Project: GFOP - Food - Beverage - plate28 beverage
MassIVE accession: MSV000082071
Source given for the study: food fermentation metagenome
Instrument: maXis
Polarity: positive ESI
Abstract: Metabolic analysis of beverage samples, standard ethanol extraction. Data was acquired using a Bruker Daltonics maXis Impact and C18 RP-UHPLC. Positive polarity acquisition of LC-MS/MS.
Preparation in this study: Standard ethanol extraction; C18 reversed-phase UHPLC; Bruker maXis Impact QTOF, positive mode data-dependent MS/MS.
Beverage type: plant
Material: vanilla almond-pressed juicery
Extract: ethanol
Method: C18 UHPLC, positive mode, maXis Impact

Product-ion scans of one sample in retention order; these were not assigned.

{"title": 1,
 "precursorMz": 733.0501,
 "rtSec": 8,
 "peak_list": [[131.0028, 30], [149.0117, 35], [167.0229, 21], [377.0180, 35], [602.0342, 15], [622.0284, 100], [623.0281, 15], [644.0101, 74]]}

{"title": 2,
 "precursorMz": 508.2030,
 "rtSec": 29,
 "peak_list": [[103.0546, 2], [120.0815, 99], [121.0843, 10], [127.0398, 2], [131.0503, 3], [145.0496, 1], [149.0598, 7], [166.0871, 100], [167.0905, 10], [169.0509, 1], [174.0921, 1], [345.1301, 1]]}

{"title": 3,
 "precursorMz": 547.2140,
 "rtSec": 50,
 "peak_list": [[118.0658, 1], [132.0815, 1], [144.0813, 2], [146.0602, 12], [147.0648, 1], [159.0919, 3], [188.0714, 100], [189.0746, 12], [190.0781, 2], [205.0978, 20], [206.1023, 2], [311.0768, 1], [345.1359, 1]]}

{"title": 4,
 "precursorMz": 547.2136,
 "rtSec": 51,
 "peak_list": [[118.0666, 2], [132.0832, 2], [144.0823, 2], [146.0610, 10], [159.0925, 5], [188.0280, 1], [188.0717, 100], [189.0734, 13], [190.0743, 1], [205.0978, 27], [206.1003, 3], [345.1311, 2], [365.1065, 1], [369.1142, 1]]}

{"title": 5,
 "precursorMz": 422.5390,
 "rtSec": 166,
 "peak_list": [[112.9915, 26], [131.0018, 77], [149.0134, 100], [213.0358, 18], [393.9655, 22]]}

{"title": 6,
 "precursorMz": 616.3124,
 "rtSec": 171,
 "peak_list": [[140.0682, 14], [147.0754, 13], [226.1154, 11], [235.1221, 10], [269.9384, 12], [289.9460, 10], [331.9612, 17], [351.9595, 19], [353.9529, 9], [393.9726, 19], [408.7113, 34], [409.2070, 10], [413.9757, 12], [415.9742, 22], [431.2180, 24], [455.9849, 28], [472.7363, 12], [475.9935, 26], [477.9832, 32], [486.7345, 33], [540.0038, 100], [543.2779, 17], [558.0143, 41], [582.3008, 10], [607.8036, 10], [610.2918, 40], [611.2874, 12], [616.3118, 52]]}

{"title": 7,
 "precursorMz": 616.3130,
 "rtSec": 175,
 "peak_list": [[70.0672, 17], [110.0705, 17], [114.0556, 23], [147.0776, 19], [207.1246, 34], [235.1184, 19], [331.9538, 17], [385.1801, 21], [393.9712, 33], [408.7103, 96], [409.2122, 17], [422.7079, 29], [423.2082, 18], [431.2208, 29], [431.7198, 18], [472.7428, 18], [475.9922, 23], [477.9870, 32], [486.7365, 45], [487.2399, 30], [540.0037, 100], [543.7774, 20], [558.0179, 46], [582.2988, 30], [607.8065, 18], [610.2958, 55], [611.2941, 19], [616.3126, 89]]}

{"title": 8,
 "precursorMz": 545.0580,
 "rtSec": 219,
 "peak_list": [[123.1197, 2], [127.0392, 3], [145.0495, 5], [202.1066, 10], [203.1121, 2], [247.0563, 1], [248.1802, 1], [303.0504, 100], [304.0531, 11], [305.0558, 2], [346.1520, 5], [347.1511, 1]]}

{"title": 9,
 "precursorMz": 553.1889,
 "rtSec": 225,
 "peak_list": [[97.0288, 32], [135.1183, 28], [137.0603, 26], [145.0491, 27], [166.0615, 25], [175.1483, 100], [193.1587, 25], [251.1474, 40], [287.1178, 25], [551.2574, 32], [553.1913, 71]]}

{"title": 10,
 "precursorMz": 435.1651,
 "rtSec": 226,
 "peak_list": [[95.0842, 6], [107.0490, 5], [123.1156, 9], [145.0462, 11], [167.0704, 45], [168.0702, 9], [181.0504, 100], [187.0742, 20], [201.0541, 11], [202.1068, 7], [218.0949, 5], [233.0814, 17], [249.1115, 95], [417.1470, 8]]}

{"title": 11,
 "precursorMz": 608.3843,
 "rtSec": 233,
 "peak_list": [[89.0606, 24], [133.0859, 80], [177.1087, 13], [207.0667, 20], [591.3502, 16], [605.2202, 100], [606.2245, 51]]}

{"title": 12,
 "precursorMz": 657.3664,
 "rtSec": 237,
 "peak_list": [[85.0302, 1], [133.0879, 1], [137.0558, 1], [207.0650, 1], [209.0785, 1], [347.0778, 12], [348.0786, 2], [657.3676, 100]]}

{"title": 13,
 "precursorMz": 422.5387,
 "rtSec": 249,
 "peak_list": [[131.0015, 95], [149.0125, 100], [167.0249, 70], [202.1084, 57]]}

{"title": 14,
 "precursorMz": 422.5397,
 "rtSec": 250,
 "peak_list": [[131.0022, 100], [134.9961, 22], [149.0141, 66], [167.0249, 28], [273.0389, 26]]}

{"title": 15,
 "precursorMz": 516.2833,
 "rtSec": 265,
 "peak_list": [[133.0883, 6], [149.0118, 5], [177.0595, 6], [221.1425, 5], [513.2791, 11], [513.7729, 6], [516.2833, 100]]}

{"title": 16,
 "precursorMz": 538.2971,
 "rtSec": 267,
 "peak_list": [[89.0618, 3], [133.0855, 5], [144.0778, 3], [166.0908, 2], [177.1120, 9], [203.0527, 7], [207.0677, 2], [377.2316, 2], [426.5168, 3], [448.5277, 5], [535.2523, 62], [535.7951, 3], [536.2541, 32], [538.2962, 100]]}

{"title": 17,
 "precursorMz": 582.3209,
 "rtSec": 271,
 "peak_list": [[89.0604, 4], [133.0866, 4], [144.0748, 4], [177.1126, 6], [558.0220, 7], [579.3139, 10], [579.8126, 4], [582.3236, 100]]}

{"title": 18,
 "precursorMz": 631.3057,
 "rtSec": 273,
 "peak_list": [[107.0826, 3], [123.1161, 19], [125.0969, 14], [126.0976, 2], [145.0474, 2], [159.0293, 3], [162.0789, 4], [202.1087, 18], [203.1132, 3], [207.0636, 3], [228.1285, 2], [326.1976, 17], [333.1619, 7], [352.2124, 3], [373.1975, 100], [374.2006, 14], [375.2023, 3], [399.2155, 7], [400.2142, 2], [455.2801, 3], [631.3069, 37]]}

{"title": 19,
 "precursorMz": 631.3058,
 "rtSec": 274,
 "peak_list": [[102.0927, 2], [123.1174, 13], [125.0970, 4], [159.0286, 2], [202.1086, 5], [203.0563, 8], [207.0680, 2], [220.0831, 6], [260.1125, 100], [261.1175, 12], [262.1158, 3], [286.1312, 5], [326.1891, 2], [342.1966, 3], [373.1954, 7], [374.2129, 2], [631.3087, 26]]}

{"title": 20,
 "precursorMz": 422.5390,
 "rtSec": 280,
 "peak_list": [[131.0025, 97], [149.0116, 100], [167.0250, 31], [202.1063, 23]]}

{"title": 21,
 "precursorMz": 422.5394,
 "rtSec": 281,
 "peak_list": [[112.9921, 16], [118.9987, 15], [131.0019, 100], [149.0105, 77], [167.0230, 28], [202.1075, 17], [308.9999, 20], [393.9705, 22]]}

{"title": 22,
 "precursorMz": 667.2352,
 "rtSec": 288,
 "peak_list": [[440.1469, 47], [441.1456, 12], [622.0465, 5], [667.2354, 100]]}

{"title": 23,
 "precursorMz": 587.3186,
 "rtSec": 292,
 "peak_list": [[102.0932, 4], [123.1182, 19], [125.1020, 6], [131.0027, 3], [159.0665, 14], [176.0961, 6], [202.1082, 16], [216.1237, 100], [217.1276, 11], [218.1245, 3], [242.1414, 8], [298.2000, 4], [326.1989, 11], [373.1986, 28], [374.1996, 8], [475.9920, 4], [540.3158, 3], [558.0154, 13], [587.3192, 26]]}

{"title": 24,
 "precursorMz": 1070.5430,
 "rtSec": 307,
 "peak_list": [[247.1256, 2], [314.1738, 3], [371.2083, 2], [578.2852, 6], [579.2894, 3], [781.9073, 37], [782.4094, 28], [782.9095, 19], [783.4081, 6], [783.9259, 3], [1070.5446, 100]]}

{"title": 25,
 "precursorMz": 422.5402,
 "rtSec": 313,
 "peak_list": [[98.9772, 22], [131.0018, 68], [149.0119, 100], [167.0221, 39], [245.0485, 22], [413.9671, 21]]}

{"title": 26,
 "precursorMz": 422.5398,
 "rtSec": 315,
 "peak_list": [[112.9923, 21], [130.9993, 89], [149.0107, 100], [167.0228, 22], [373.9645, 18]]}

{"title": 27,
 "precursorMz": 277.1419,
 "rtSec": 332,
 "peak_list": [[129.0692, 3], [149.0145, 5], [173.0522, 12], [201.0473, 100], [202.0479, 8], [219.0573, 57], [220.0600, 4], [277.1450, 8]]}

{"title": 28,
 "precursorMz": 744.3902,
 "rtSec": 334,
 "peak_list": [[123.1175, 10], [125.0940, 13], [151.0064, 3], [202.1075, 10], [326.1957, 16], [333.1662, 3], [373.1971, 100], [374.2014, 24], [375.2063, 4], [399.2079, 4], [455.2757, 4], [622.0267, 4], [744.3906, 46]]}

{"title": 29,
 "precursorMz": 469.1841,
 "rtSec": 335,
 "peak_list": [[133.0654, 100], [134.0657, 8], [167.0214, 5], [319.1142, 26], [469.1822, 100]]}

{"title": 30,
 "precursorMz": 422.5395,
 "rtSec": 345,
 "peak_list": [[131.0034, 100], [149.0124, 74], [167.0214, 20], [189.0091, 15], [289.9447, 15], [331.9564, 18]]}

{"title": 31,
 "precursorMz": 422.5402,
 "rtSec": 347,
 "peak_list": [[112.9932, 14], [131.0018, 100], [149.0134, 61], [167.0237, 18]]}

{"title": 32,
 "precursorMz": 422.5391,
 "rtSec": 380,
 "peak_list": [[58.9622, 19], [125.9907, 26], [131.0022, 100], [149.0132, 61], [167.0235, 48]]}

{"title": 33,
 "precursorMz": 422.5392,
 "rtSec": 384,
 "peak_list": [[112.9917, 22], [131.0025, 100], [149.0118, 77], [167.0226, 23]]}

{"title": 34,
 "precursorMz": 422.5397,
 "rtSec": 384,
 "peak_list": [[131.0025, 80], [149.0134, 100], [152.9998, 19], [393.9695, 29], [415.9671, 16]]}

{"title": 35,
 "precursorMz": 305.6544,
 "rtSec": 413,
 "peak_list": [[91.0551, 65], [92.0578, 5], [193.1212, 1], [212.2381, 100], [213.2405, 20], [214.2459, 1]]}

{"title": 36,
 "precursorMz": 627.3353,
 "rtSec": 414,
 "peak_list": [[185.0437, 18], [203.0534, 30], [241.1282, 3], [447.2715, 4], [465.2815, 93], [466.2841, 25], [467.2898, 4], [542.0107, 4], [624.0320, 47], [625.0463, 5], [627.3343, 100]]}

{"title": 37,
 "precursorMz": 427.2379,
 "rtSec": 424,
 "peak_list": [[149.0090, 9], [317.1771, 24], [318.1853, 10], [335.1893, 100], [336.1919, 19], [337.1930, 4], [353.1992, 66], [354.2073, 12], [355.2086, 4], [375.1441, 4]]}

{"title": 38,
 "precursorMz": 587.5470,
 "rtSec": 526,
 "peak_list": [[109.1028, 4], [155.1081, 6], [229.1482, 7], [493.3904, 42], [494.3913, 6], [558.0156, 8], [586.0463, 5], [587.5471, 100]]}

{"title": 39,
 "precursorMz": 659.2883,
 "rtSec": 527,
 "peak_list": [[365.1049, 10], [659.2855, 100]]}

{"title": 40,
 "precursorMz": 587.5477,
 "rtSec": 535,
 "peak_list": [[493.3925, 3], [587.5488, 100]]}

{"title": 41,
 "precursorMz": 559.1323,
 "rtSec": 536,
 "peak_list": [[203.0580, 4], [223.0642, 6], [224.0647, 5], [225.0624, 4], [285.0090, 4], [299.0587, 4], [301.0612, 7], [355.0680, 4], [356.0707, 4], [357.0634, 4], [559.1312, 100]]}

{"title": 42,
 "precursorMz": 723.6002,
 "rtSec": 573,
 "peak_list": [[723.6012, 100]]}

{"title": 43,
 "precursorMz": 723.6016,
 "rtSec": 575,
 "peak_list": [[365.1062, 1], [723.6016, 100]]}

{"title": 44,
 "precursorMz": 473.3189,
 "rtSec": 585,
 "peak_list": [[147.1159, 4], [203.0531, 5], [249.0672, 15], [305.1293, 56], [306.1344, 13], [361.1939, 100], [362.1977, 31], [417.2546, 25], [418.2590, 10], [473.3181, 3]]}

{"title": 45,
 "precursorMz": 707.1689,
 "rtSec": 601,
 "peak_list": [[190.9029, 3], [203.0529, 9], [223.0635, 8], [224.0606, 3], [225.0458, 3], [227.0392, 2], [281.0497, 2], [285.0088, 4], [299.0595, 6], [300.0614, 2], [301.0632, 6], [355.0701, 4], [356.0701, 6], [357.0675, 11], [358.0674, 2], [359.0280, 3], [359.0665, 3], [360.0279, 3], [361.0293, 5], [365.1083, 14], [366.1085, 3], [372.1095, 3], [373.1065, 3], [429.0928, 2], [430.0975, 2], [431.0846, 3], [705.5297, 4], [707.1696, 100]]}

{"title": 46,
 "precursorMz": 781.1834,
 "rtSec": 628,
 "peak_list": [[167.0557, 3], [184.0736, 3], [203.0505, 4], [223.0642, 8], [224.0657, 2], [225.0493, 2], [227.0405, 2], [266.9975, 3], [285.0116, 3], [286.0076, 4], [299.0641, 8], [300.0627, 5], [301.0601, 5], [341.0170, 2], [355.0706, 13], [356.0702, 10], [357.0693, 11], [358.0698, 7], [359.0289, 5], [360.0322, 5], [361.0313, 5], [362.0269, 3], [365.1043, 3], [371.0987, 3], [373.1033, 4], [430.0924, 3], [431.0892, 3], [781.1855, 100]]}

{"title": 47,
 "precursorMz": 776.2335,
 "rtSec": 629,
 "peak_list": [[73.0475, 6], [149.0469, 10], [167.0536, 10], [184.0733, 23], [203.0533, 8], [223.0654, 39], [225.0456, 10], [281.0512, 13], [285.0086, 32], [297.0853, 15], [299.0617, 68], [300.0645, 14], [301.0605, 6], [341.0237, 9], [355.0699, 100], [356.0735, 43], [357.0700, 21], [359.0294, 37], [360.0321, 14], [361.0280, 7], [371.1016, 44], [372.1008, 9], [415.0385, 10], [429.0874, 21], [430.0942, 10], [431.0874, 8], [445.1182, 11], [446.1242, 7]]}

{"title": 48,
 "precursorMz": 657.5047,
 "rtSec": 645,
 "peak_list": [[203.0531, 4], [320.2323, 6], [365.1071, 6], [375.2550, 5], [655.4925, 16], [657.5077, 100]]}

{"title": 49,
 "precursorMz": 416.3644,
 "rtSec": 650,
 "peak_list": [[122.0732, 3], [123.0816, 3], [135.0814, 2], [137.0619, 4], [149.0946, 3], [150.0681, 19], [151.0756, 100], [152.0807, 17], [153.0850, 2], [163.0742, 2], [163.1109, 3], [173.0965, 3], [177.0930, 13], [191.1072, 20], [192.1090, 4], [205.1235, 6], [373.3089, 2], [416.3680, 18]]}

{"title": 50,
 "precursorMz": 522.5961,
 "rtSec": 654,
 "peak_list": [[190.9030, 4], [203.0552, 5], [365.1053, 11], [522.5986, 100]]}

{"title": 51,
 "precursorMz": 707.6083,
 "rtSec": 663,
 "peak_list": [[190.9019, 1], [203.0532, 4], [365.1061, 3], [705.5232, 1], [707.6062, 100]]}
